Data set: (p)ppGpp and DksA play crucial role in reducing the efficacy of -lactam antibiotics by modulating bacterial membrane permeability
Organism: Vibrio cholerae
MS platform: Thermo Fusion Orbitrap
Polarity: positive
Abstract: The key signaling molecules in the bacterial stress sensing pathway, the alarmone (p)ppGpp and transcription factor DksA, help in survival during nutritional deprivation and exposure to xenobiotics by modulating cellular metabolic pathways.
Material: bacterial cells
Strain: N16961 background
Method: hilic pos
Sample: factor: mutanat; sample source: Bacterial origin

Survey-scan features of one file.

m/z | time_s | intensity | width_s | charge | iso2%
408.6261 | 841 | 5.2e3 | 373 | - | -
145.1336 | 841 | 4.7e3 | 9 | - | -
99.1170 | 845 | 8.4e3 | 224 | - | -
175.1329 | 846 | 1.0e4 | 151 | - | -
195.1228 | 846 | 9.4e3 | 18 | - | -
263.2493 | 846 | 8.7e3 | 46 | - | -
160.9014 | 848 | 6.0e4 | 160 | - | -
374.7438 | 850 | 5.3e3 | 16 | - | -
94.9297 | 852 | 4.9e4 | 263 | - | -
262.9780 | 852 | 5.1e3 | 82 | - | -
351.3300 | 852 | 5.0e3 | 50 | - | -
370.8595 | 852 | 5.0e3 | 19 | - | -
288.7821 | 853 | 4.7e3 | 16 | - | -
345.0871 | 853 | 4.7e3 | 123 | - | -
296.9276 | 853 | 4.6e3 | 34 | - | -
278.9556 | 855 | 8.4e3 | 169 | - | -
392.6517 | 857 | 5.5e3 | 69 | - | -
280.2759 | 861 | 4.7e3 | 34 | - | -
263.2493 | 862 | 7.0e3 | 28 | - | -
434.7466 | 862 | 4.7e3 | 114 | - | -
172.8514 | 864 | 5.1e3 | 119 | - | -
284.7795 | 864 | 5.1e3 | 27 | - | -
115.0885 | 864 | 4.6e3 | 73 | - | -
151.1118 | 866 | 4.6e3 | 20 | - | -
294.9294 | 868 | 2.4e4 | 485 | - | -
175.1635 | 868 | 5.7e3 | 231 | - | -
350.8959 | 868 | 4.6e3 | 25 | - | -
310.8203 | 869 | 5.4e3 | 252 | - | -
101.0962 | 871 | 7.5e3 | 73 | - | -
177.1122 | 871 | 4.9e3 | 37 | - | -
406.7436 | 871 | 4.7e3 | 94 | - | -
195.1228 | 875 | 8.9e3 | 32 | - | -
164.1363 | 875 | 8.7e3 | 247 | - | -
532.5618 | 875 | 4.6e3 | 18 | - | -
356.7723 | 876 | 5.0e3 | 69 | - | -
287.7799 | 876 | 5.0e3 | 73 | - | -
466.1485 | 880 | 5.7e3 | 25 | - | -
380.7070 | 880 | 5.3e3 | 158 | - | -
229.1435 | 880 | 4.6e3 | 39 | - | -
122.0813 | 882 | 5.8e4 | 472 | 1 | -
125.0710 | 882 | 6.9e3 | 197 | - | -
263.2490 | 884 | 7.9e3 | 12 | - | -
450.7206 | 884 | 6.3e3 | 124 | - | -
209.1536 | 885 | 5.4e3 | 27 | - | -
474.6031 | 885 | 4.7e3 | 55 | - | -
174.1601 | 889 | 5.4e4 | 206 | - | -
252.9189 | 889 | 5.5e3 | 154 | - | -
334.8647 | 891 | 5.6e3 | 346 | - | -
289.1412 | 891 | 5.3e3 | 76 | - | -
139.1118 | 892 | 6.1e4 | 139 | - | -
195.1226 | 892 | 9.3e3 | 19 | - | -
120.9663 | 892 | 5.2e3 | 28 | - | -
123.0554 | 896 | 3.0e4 | 522 | - | -
508.6793 | 896 | 5.2e3 | 37 | - | -
328.7356 | 900 | 5.4e3 | 76 | - | -
351.3300 | 900 | 5.1e3 | 9 | - | -
366.7249 | 900 | 4.6e3 | 53 | - | -
185.1172 | 903 | 4.8e3 | 92 | - | -
171.1016 | 905 | 5.8e3 | 18 | - | -
195.1227 | 907 | 8.2e3 | 9 | - | -
173.0921 | 907 | 5.3e3 | 34 | - | -
188.8253 | 908 | 1.2e4 | 559 | - | -
283.2247 | 908 | 5.5e3 | 74 | - | -
159.1128 | 910 | 9.5e3 | 472 | - | -
289.1412 | 910 | 4.9e3 | 43 | - | -
392.9066 | 914 | 4.6e3 | 25 | - | -
263.2493 | 915 | 9.0e3 | 41 | - | -
296.9277 | 915 | 5.6e3 | 7 | - | -
173.1172 | 915 | 4.6e3 | 76 | - | -
87.0442 | 917 | 5.9e3 | 302 | - | -
195.1227 | 919 | 9.3e3 | 21 | - | -
508.6791 | 921 | 5.1e3 | 112 | - | -
315.2122 | 921 | 4.8e3 | 43 | - | -
344.7432 | 924 | 4.9e3 | 19 | - | -
124.0394 | 926 | 3.3e4 | 479 | - | -
558.5856 | 930 | 4.8e3 | 32 | - | -
467.1404 | 931 | 4.7e3 | 12 | - | -
201.0264 | 933 | 6.5e3 | 216 | - | -
84.0445 | 933 | 5.0e3 | 12 | - | -
168.1231 | 933 | 4.8e3 | 28 | - | -
380.7070 | 937 | 5.1e3 | 21 | - | -
284.8053 | 937 | 4.7e3 | 66 | - | -
211.1693 | 937 | 4.6e3 | 34 | - | -
195.1227 | 939 | 8.8e3 | 9 | - | -
209.1536 | 939 | 7.1e3 | 32 | - | -
448.1171 | 939 | 4.8e3 | 83 | - | -
315.2532 | 942 | 4.6e3 | 30 | - | -
276.2533 | 944 | 7.4e3 | 30 | - | -
190.1074 | 944 | 4.8e3 | 30 | - | -
132.1496 | 944 | 4.7e3 | 14 | - | -
199.2056 | 946 | 1.1e4 | 508 | - | -
248.7815 | 946 | 5.7e3 | 204 | - | -
286.7765 | 946 | 5.1e3 | 50 | - | -
372.8300 | 949 | 4.9e3 | 131 | - | -
195.1226 | 951 | 8.1e3 | 12 | - | -
113.0710 | 951 | 5.6e3 | 126 | - | -
570.6798 | 953 | 6.1e3 | 85 | - | -
149.0234 | 954 | 4.4e4 | 206 | - | -
98.9755 | 954 | 1.5e4 | 412 | - | -
181.0285 | 956 | 3.4e4 | 217 | - | -
173.1172 | 958 | 5.2e3 | 19 | - | -
195.1228 | 960 | 8.5e3 | 18 | - | -
226.1590 | 962 | 7.6e3 | 380 | - | -
484.6529 | 963 | 5.7e3 | 126 | - | -
536.6032 | 965 | 4.9e3 | 16 | - | -
351.3300 | 965 | 4.7e3 | 85 | - | -
134.0812 | 969 | 6.0e3 | 229 | - | -
269.2476 | 969 | 5.6e3 | 71 | - | -
129.1023 | 970 | 5.1e3 | 126 | - | -
274.2459 | 970 | 4.7e3 | 50 | - | -
84.0445 | 970 | 4.6e3 | 41 | - | -
89.0598 | 972 | 9.9e3 | 581 | - | -
141.1638 | 974 | 1.9e4 | 735 | - | -
99.0806 | 976 | 8.3e3 | 156 | - | -
253.2163 | 976 | 4.9e3 | 44 | - | -
195.1227 | 978 | 9.0e3 | 12 | - | -
175.1328 | 978 | 8.0e3 | 12 | - | -
113.0598 | 979 | 4.7e3 | 28 | - | -
137.1074 | 985 | 4.6e3 | 82 | - | -
328.7356 | 985 | 4.6e3 | 51 | - | -
263.2494 | 986 | 1.0e4 | 67 | - | -
309.2466 | 986 | 6.4e3 | 174 | - | -
204.2264 | 986 | 5.5e3 | 202 | - | -
294.2914 | 986 | 5.3e3 | 32 | - | -
570.6798 | 988 | 4.6e3 | 27 | - | -
326.8515 | 990 | 5.8e3 | 14 | - | -
420.3191 | 992 | 3.3e4 | 715 | - | -
141.0053 | 992 | 5.3e3 | 128 | - | -
276.2534 | 993 | 8.0e3 | 18 | - | -
186.0430 | 993 | 4.7e3 | 57 | - | -
610.6333 | 993 | 4.7e3 | 51 | - | -
155.1067 | 995 | 6.6e3 | 261 | - | -
86.0602 | 995 | 6.5e3 | 268 | - | -
104.0788 | 995 | 5.3e3 | 222 | - | -
174.1125 | 995 | 5.2e3 | 136 | - | -
368.7225 | 995 | 4.6e3 | 115 | - | -
195.1228 | 997 | 9.7e3 | 27 | - | -
124.0394 | 999 | 3.7e4 | 73 | - | -
253.1799 | 999 | 5.4e3 | 39 | - | -
278.9518 | 1001 | 1.3e4 | 190 | - | -
139.1482 | 1001 | 1.2e4 | 327 | - | -
223.1693 | 1001 | 4.9e3 | 41 | - | -
185.1172 | 1004 | 6.6e3 | 51 | - | -
235.1904 | 1004 | 4.7e3 | 27 | - | -
304.7481 | 1006 | 5.4e3 | 7 | - | -
123.0554 | 1008 | 3.1e4 | 51 | - | -
204.2264 | 1008 | 4.7e3 | 55 | - | -
421.3223 | 1011 | 6.1e3 | 403 | - | -
136.0216 | 1013 | 2.8e4 | 373 | - | -
184.0455 | 1015 | 1.8e4 | 371 | - | -
170.0964 | 1015 | 1.1e4 | 142 | - | -
289.2738 | 1017 | 3.3e4 | 761 | - | -
195.1228 | 1022 | 9.3e3 | 16 | - | -
239.2006 | 1022 | 5.3e3 | 28 | - | -
485.0734 | 1022 | 4.9e3 | 44 | - | -
611.1848 | 1022 | 4.8e3 | 106 | - | -
171.1016 | 1022 | 4.8e3 | 76 | - | -
266.8392 | 1024 | 5.1e3 | 383 | - | -
304.7481 | 1024 | 5.0e3 | 11 | - | -
116.0166 | 1025 | 1.3e4 | 192 | - | -
90.0551 | 1025 | 8.2e3 | 497 | - | -
219.1744 | 1025 | 8.1e3 | 67 | - | -
388.7202 | 1027 | 4.9e3 | 133 | - | -
263.2493 | 1029 | 7.2e3 | 34 | - | -
538.1629 | 1029 | 5.9e3 | 131 | - | -
177.0546 | 1029 | 4.8e3 | 41 | - | -
237.1850 | 1029 | 4.7e3 | 20 | - | -
72.0445 | 1029 | 4.6e3 | 23 | - | -
350.8959 | 1032 | 4.8e3 | 25 | - | -
169.0374 | 1032 | 4.7e3 | 176 | - | -
158.0125 | 1034 | 5.2e4 | 405 | - | -
211.1693 | 1034 | 5.1e3 | 103 | - | -
98.0602 | 1036 | 4.7e3 | 66 | - | -
288.2250 | 1038 | 1.2e4 | 218 | - | -
195.1227 | 1038 | 9.1e3 | 16 | - | -
83.0857 | 1038 | 6.5e3 | 268 | - | -
402.6681 | 1038 | 5.1e3 | 94 | - | -
368.8621 | 1040 | 6.8e3 | 190 | - | -
408.6262 | 1040 | 5.4e3 | 207 | - | -
298.2207 | 1040 | 5.3e3 | 32 | - | -
284.8053 | 1040 | 4.8e3 | 37 | - | -
546.6534 | 1040 | 4.7e3 | 101 | - | -
71.0857 | 1041 | 1.5e4 | 335 | - | -
286.2378 | 1041 | 8.0e3 | 616 | - | -
252.9189 | 1041 | 5.3e3 | 133 | - | -
306.2721 | 1041 | 4.7e3 | 96 | - | -
253.2163 | 1043 | 7.1e3 | 78 | - | -
96.9279 | 1045 | 9.2e3 | 337 | - | -
94.9297 | 1047 | 4.6e4 | 37 | - | -
195.1228 | 1047 | 1.0e4 | 12 | - | -
469.2772 | 1047 | 7.1e3 | 110 | - | -
200.8939 | 1047 | 5.0e3 | 35 | - | -
156.0768 | 1048 | 1.2e4 | 311 | - | -
345.0871 | 1048 | 7.3e3 | 149 | - | -
200.1281 | 1048 | 6.9e3 | 92 | - | -
466.1487 | 1048 | 6.7e3 | 106 | - | -
236.1129 | 1050 | 5.0e3 | 117 | - | -
188.1281 | 1050 | 5.0e3 | 160 | - | -
158.9965 | 1052 | 1.0e4 | 233 | - | -
318.8427 | 1052 | 7.8e3 | 229 | - | -
113.0598 | 1052 | 4.6e3 | 128 | - | -
263.2492 | 1054 | 1.0e4 | 18 | - | -
217.2162 | 1054 | 7.1e3 | 147 | - | -
297.1689 | 1054 | 6.2e3 | 99 | - | -
484.0763 | 1054 | 5.8e3 | 142 | - | -
127.0867 | 1054 | 5.5e3 | 32 | - | -
176.0230 | 1056 | 1.2e4 | 266 | - | -
241.2162 | 1056 | 9.6e3 | 273 | - | -
102.0551 | 1056 | 6.3e3 | 170 | - | -
107.0704 | 1057 | 1.9e4 | 740 | - | -
257.2476 | 1057 | 8.8e3 | 140 | - | -
270.8287 | 1057 | 6.7e3 | 234 | - | -
294.2914 | 1057 | 5.5e3 | 66 | - | -
398.6441 | 1057 | 4.8e3 | 14 | - | -
429.0890 | 1059 | 8.4e3 | 144 | - | -
183.1016 | 1059 | 7.5e3 | 105 | - | -
290.2771 | 1059 | 6.8e3 | 119 | - | -
158.0965 | 1059 | 5.2e3 | 165 | - | -
195.1228 | 1061 | 8.5e3 | 18 | - | -
123.1169 | 1061 | 4.9e3 | 121 | - | -
302.7458 | 1061 | 4.7e3 | 62 | - | -
288.2534 | 1063 | 5.1e3 | 44 | - | -
180.1594 | 1064 | 1.1e4 | 465 | - | -
185.1536 | 1064 | 7.9e3 | 197 | - | -
137.1074 | 1064 | 5.4e3 | 32 | - | -
175.1329 | 1066 | 1.0e4 | 112 | - | -
287.2217 | 1068 | 6.3e4 | 339 | - | -
177.1121 | 1068 | 4.9e3 | 28 | - | -
300.2898 | 1070 | 5.0e3 | 21 | - | -
122.0601 | 1070 | 5.0e3 | 57 | - | -
217.1799 | 1070 | 4.9e3 | 73 | - | -
466.1398 | 1071 | 2.3e4 | 229 | - | -
305.2516 | 1071 | 1.8e4 | 266 | - | -
234.2428 | 1071 | 1.2e4 | 186 | - | -
125.0962 | 1073 | 8.2e3 | 208 | - | -
468.5818 | 1073 | 6.0e3 | 129 | - | -
115.0885 | 1073 | 4.9e3 | 188 | - | -
183.1380 | 1073 | 4.9e3 | 112 | - | -
331.2844 | 1075 | 5.5e3 | 76 | - | -
195.1227 | 1077 | 7.4e3 | 12 | - | -
227.2006 | 1077 | 7.2e3 | 144 | - | -
572.6771 | 1077 | 4.9e3 | 60 | - | -
255.2319 | 1080 | 1.4e4 | 213 | - | -
81.0700 | 1080 | 9.7e3 | 211 | - | -
138.9195 | 1080 | 6.5e3 | 211 | - | -
247.2268 | 1082 | 2.1e4 | 740 | - | -
263.2492 | 1084 | 8.5e3 | 34 | - | -
109.1013 | 1084 | 5.8e3 | 142 | - | -
310.8203 | 1084 | 5.2e3 | 84 | - | -
112.0758 | 1086 | 6.7e3 | 89 | - | -
256.1908 | 1086 | 6.1e3 | 153 | - | -
348.3110 | 1086 | 4.6e3 | 37 | - | -
109.0761 | 1087 | 1.3e4 | 277 | - | -
213.1849 | 1087 | 7.4e3 | 236 | - | -
448.1169 | 1087 | 6.7e3 | 108 | - | -
84.0445 | 1087 | 5.3e3 | 92 | - | -
137.1326 | 1089 | 3.3e4 | 201 | - | -
446.1195 | 1089 | 3.3e4 | 220 | - | -
268.8314 | 1089 | 9.5e3 | 204 | - | -
116.9860 | 1089 | 6.1e3 | 204 | - | -
199.1693 | 1091 | 6.1e4 | 357 | - | -
139.0754 | 1093 | 1.2e4 | 206 | - | -
133.0860 | 1093 | 1.0e4 | 181 | - | -
371.1013 | 1095 | 1.4e4 | 153 | 1 | -
138.1359 | 1095 | 5.6e3 | 39 | - | -
611.1851 | 1095 | 4.9e3 | 66 | - | -
177.0547 | 1095 | 4.7e3 | 46 | - | -
163.0390 | 1095 | 4.6e3 | 55 | - | -
207.1744 | 1096 | 8.3e3 | 119 | - | -
171.1380 | 1098 | 1.3e4 | 243 | - | -
408.7229 | 1098 | 6.0e3 | 126 | - | -
144.0656 | 1098 | 5.2e3 | 162 | - | -
143.1067 | 1100 | 1.2e4 | 197 | - | -
200.1726 | 1100 | 8.8e3 | 92 | - | -
73.0649 | 1100 | 8.1e3 | 162 | - | -
127.1118 | 1100 | 5.8e3 | 155 | - | -
144.1020 | 1100 | 4.8e3 | 71 | - | -
129.0911 | 1100 | 4.6e3 | 37 | - | -
234.1336 | 1102 | 8.7e3 | 18 | - | -
141.0911 | 1102 | 7.3e3 | 67 | - | -
485.0735 | 1102 | 5.3e3 | 53 | - | -
111.1169 | 1103 | 1.9e4 | 295 | - | -
153.1274 | 1103 | 1.9e4 | 250 | - | -
123.0918 | 1103 | 7.1e3 | 181 | - | -
95.0857 | 1103 | 5.7e3 | 87 | - | -
124.0394 | 1105 | 3.9e4 | 165 | - | -
151.1118 | 1105 | 7.1e3 | 52 | - | -
297.2404 | 1105 | 4.9e3 | 20 | - | -
137.1074 | 1105 | 4.8e3 | 77 | - | -
129.1023 | 1105 | 4.7e3 | 18 | - | -
177.0071 | 1107 | 1.6e4 | 194 | - | -
253.1799 | 1107 | 5.6e3 | 133 | - | -
79.0214 | 1109 | 3.6e4 | 263 | - | -
197.1536 | 1109 | 7.5e3 | 165 | - | -
118.0686 | 1109 | 6.2e3 | 179 | - | -
126.0550 | 1109 | 6.2e3 | 53 | - | -
215.1642 | 1110 | 9.1e3 | 197 | - | -
95.0605 | 1110 | 4.8e3 | 89 | - | -
264.2534 | 1112 | 1.5e4 | 721 | - | -
195.1228 | 1112 | 9.5e3 | 30 | - | -
202.0561 | 1112 | 5.8e3 | 89 | - | -
72.0445 | 1112 | 5.0e3 | 27 | - | -
465.1425 | 1114 | 6.1e4 | 256 | - | -
447.1166 | 1114 | 2.4e4 | 186 | - | -
132.0656 | 1116 | 7.3e3 | 426 | - | -
75.0554 | 1116 | 6.4e3 | 167 | - | -
263.2493 | 1118 | 9.9e3 | 27 | - | -
684.2031 | 1118 | 7.5e3 | 32 | - | -
211.1693 | 1118 | 5.0e3 | 92 | - | -
201.1485 | 1118 | 4.7e3 | 107 | - | -
162.0761 | 1118 | 4.6e3 | 66 | - | -
283.2247 | 1119 | 6.7e3 | 46 | - | -
155.1431 | 1119 | 6.7e3 | 326 | - | -
274.2459 | 1119 | 4.9e3 | 92 | - | -
163.0390 | 1119 | 4.6e3 | 62 | - | -
146.0812 | 1121 | 8.6e3 | 105 | - | -
111.0805 | 1121 | 7.3e3 | 116 | - | -
368.8621 | 1121 | 5.8e3 | 48 | - | -
160.0455 | 1121 | 5.3e3 | 98 | - | -
570.6797 | 1121 | 5.2e3 | 39 | - | -
219.0176 | 1123 | 1.2e4 | 202 | - | -
304.7479 | 1123 | 4.6e3 | 96 | - | -
483.0760 | 1125 | 1.6e4 | 337 | - | -
195.1227 | 1125 | 1.1e4 | 18 | - | -
127.0754 | 1125 | 5.4e3 | 224 | - | -
185.0463 | 1125 | 4.6e3 | 9 | - | -
217.1071 | 1127 | 1.7e4 | 561 | - | -
136.0757 | 1127 | 8.9e3 | 75 | - | -
484.6528 | 1127 | 5.3e3 | 52 | - | -
190.1074 | 1127 | 4.8e3 | 192 | - | -
229.1435 | 1127 | 4.8e3 | 29 | - | -
218.0336 | 1128 | 1.4e4 | 323 | - | -
152.1282 | 1128 | 1.1e4 | 197 | - | -
167.1067 | 1128 | 6.8e3 | 167 | - | -
153.0911 | 1128 | 5.5e3 | 178 | - | -
274.8265 | 1130 | 5.5e3 | 73 | - | -
185.0921 | 1130 | 4.7e3 | 59 | - | -
195.1228 | 1132 | 1.0e4 | 29 | - | -
173.1173 | 1132 | 6.1e3 | 190 | - | -
467.1408 | 1132 | 5.1e3 | 14 | - | -
123.0846 | 1132 | 5.0e3 | 105 | - | -
584.6094 | 1132 | 4.8e3 | 29 | - | -
138.0550 | 1132 | 4.6e3 | 45 | - | -
203.2230 | 1135 | 3.5e4 | 454 | 1 | -
180.1594 | 1135 | 8.9e3 | 55 | - | -
289.1412 | 1135 | 5.0e3 | 66 | - | -
246.7897 | 1135 | 4.8e3 | 45 | - | -
186.1488 | 1135 | 4.7e3 | 18 | - | -
374.6860 | 1135 | 4.7e3 | 52 | - | -
195.0877 | 1137 | 5.5e3 | 41 | - | -
410.7202 | 1139 | 4.9e3 | 92 | - | -
158.0812 | 1139 | 4.7e3 | 23 | - | -
129.1023 | 1139 | 4.6e3 | 55 | - | -
104.0707 | 1141 | 9.7e3 | 252 | - | -
221.1536 | 1141 | 7.8e3 | 183 | - | -
169.1223 | 1141 | 7.3e3 | 48 | - | -
283.2632 | 1141 | 6.2e3 | 110 | - | -
157.0859 | 1141 | 5.6e3 | 133 | - | -
110.0601 | 1141 | 4.7e3 | 46 | - | -
131.0816 | 1143 | 1.7e4 | 78 | - | -
145.0972 | 1143 | 4.8e3 | 32 | - | -
128.0707 | 1144 | 6.5e3 | 73 | - | -
229.1435 | 1148 | 6.9e3 | 9 | - | -
302.8688 | 1148 | 4.7e3 | 25 | - | -
297.2173 | 1150 | 2.8e4 | 107 | 1 | -
368.7225 | 1150 | 4.9e3 | 45 | - | -
466.1488 | 1152 | 8.4e3 | 21 | - | -
246.7898 | 1153 | 5.0e3 | 12 | - | -
180.1019 | 1153 | 4.8e3 | 12 | - | -
448.1170 | 1157 | 5.7e3 | 39 | - | -
172.8514 | 1157 | 5.7e3 | 39 | - | -
142.0863 | 1157 | 5.5e3 | 27 | - | -
611.1846 | 1157 | 5.2e3 | 23 | - | -
684.2030 | 1157 | 4.6e3 | 12 | - | -
123.0554 | 1159 | 3.6e4 | 167 | - | -
271.2268 | 1159 | 1.3e4 | 236 | - | -
272.2221 | 1159 | 1.1e4 | 14 | - | -
100.0758 | 1159 | 1.1e4 | 128 | - | -
263.2494 | 1159 | 7.9e3 | 82 | - | -
269.2112 | 1159 | 7.6e3 | 30 | - | -
98.9189 | 1159 | 5.5e3 | 73 | - | -
284.8054 | 1159 | 4.6e3 | 30 | - | -
185.1172 | 1160 | 6.3e3 | 116 | - | -
297.2429 | 1162 | 1.0e4 | 11 | - | -
337.2142 | 1162 | 8.1e3 | 7 | - | -
295.2269 | 1162 | 6.9e3 | 12 | - | -
239.2006 | 1162 | 4.6e3 | 11 | - | -
389.0950 | 1164 | 3.6e4 | 9 | - | -
299.2581 | 1164 | 2.0e4 | 12 | - | -
375.0794 | 1164 | 1.6e4 | 9 | - | -
460.2940 | 1164 | 9.2e3 | 7 | - | -
440.2678 | 1164 | 8.6e3 | 9 | - | -
166.0863 | 1166 | 1.3e4 | 126 | - | -
463.0277 | 1166 | 1.3e4 | 7 | - | -
373.1212 | 1166 | 1.2e4 | 9 | - | -
226.1802 | 1166 | 1.1e4 | 46 | - | -
344.2263 | 1166 | 8.2e3 | 11 | - | -
222.1125 | 1166 | 7.4e3 | 128 | - | -
330.2099 | 1166 | 6.0e3 | 7 | - | -
72.0809 | 1166 | 4.8e3 | 119 | - | -
